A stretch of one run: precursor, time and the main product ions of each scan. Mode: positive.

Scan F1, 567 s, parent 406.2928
productMz = { 74.0970, 89.9226, 171.1106, 184.1349, 249.7886, 266.1069, 278.8344, 303.3259, 406.2933 };
int = { 11, 4, 4, 4, 4, 4, 5, 12, 100 };

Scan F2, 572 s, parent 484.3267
productMz = { 57.0708, 74.0970, 123.0326, 282.0602 };
int = { 15, 100, 6, 6 };

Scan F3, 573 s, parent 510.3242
productMz = { 51.0672, 57.0705, 74.0971, 90.9769, 303.3229 };
int = { 5, 11, 100, 4, 11 };

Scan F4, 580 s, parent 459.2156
productMz = { 51.0229, 74.0968, 313.2790, 459.2157 };
int = { 4, 11, 5, 100 };

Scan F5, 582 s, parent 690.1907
productMz = { 74.0970, 93.8993, 217.8999, 217.9260, 275.9826, 303.3208, 382.0168 };
int = { 20, 5, 8, 18, 6, 8, 100 };

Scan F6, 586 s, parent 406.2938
productMz = { 58.0115, 61.9403, 74.0971, 79.0824, 95.8627, 139.8393, 217.1879, 303.3314, 347.2543, 406.2949 };
int = { 4, 4, 15, 5, 4, 4, 31, 9, 6, 100 };

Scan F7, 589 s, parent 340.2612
productMz = { 57.0706, 74.0971, 98.9847 };
int = { 11, 100, 48 };

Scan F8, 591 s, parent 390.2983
productMz = { 74.0968, 74.2757, 90.8192, 161.3198, 183.5602, 217.3430, 303.3358, 390.2991 };
int = { 13, 3, 3, 3, 3, 17, 6, 100 };

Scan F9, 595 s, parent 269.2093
productMz = { 53.0432, 57.0705, 71.0861, 81.0702, 83.0860, 93.0702, 95.0858, 107.0859, 223.2055, 269.2097 };
int = { 3, 11, 11, 7, 4, 4, 8, 4, 6, 100 };

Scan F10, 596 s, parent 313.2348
productMz = { 95.0855, 116.9262, 134.1019, 303.3305, 313.2358 };
int = { 5, 4, 4, 8, 100 };

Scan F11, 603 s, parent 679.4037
productMz = { 171.1565, 276.7383, 322.3854, 429.2603, 447.2685, 465.2812, 573.3356, 616.9289, 629.3636, 647.3767, 679.3970 };
int = { 6, 5, 5, 9, 15, 7, 11, 6, 8, 100, 42 };

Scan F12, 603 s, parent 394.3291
productMz = { 294.0845, 304.0690, 318.0865, 319.0923, 320.0998, 330.0843, 332.0633, 333.1112, 334.1154, 336.0956, 347.0881, 348.0946, 361.1048, 362.1107, 363.1185, 364.0862, 366.1417, 379.1133, 394.3283 };
int = { 14, 11, 5, 26, 6, 7, 5, 12, 100, 5, 20, 61, 4, 70, 74, 13, 8, 11, 11 };

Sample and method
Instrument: Q Exactive HF
Study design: A mixture of natural product standards was analysed with three acquisition modes: data-dependent MS/MS, data-independent (SWATH) and all-ion fragmentation. The design compares acquisition methods with triplicate injections.
Preparation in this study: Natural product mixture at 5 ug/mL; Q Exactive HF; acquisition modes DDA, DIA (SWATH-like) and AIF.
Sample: material: mixture of natural product standards; method: data-dependent acquisition (DDA), Q Exactive HF; run type: standard; dose: 5 ug/mL
Data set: DDA, DIA and AIF comparison of a mixture of Natural Products.
Repository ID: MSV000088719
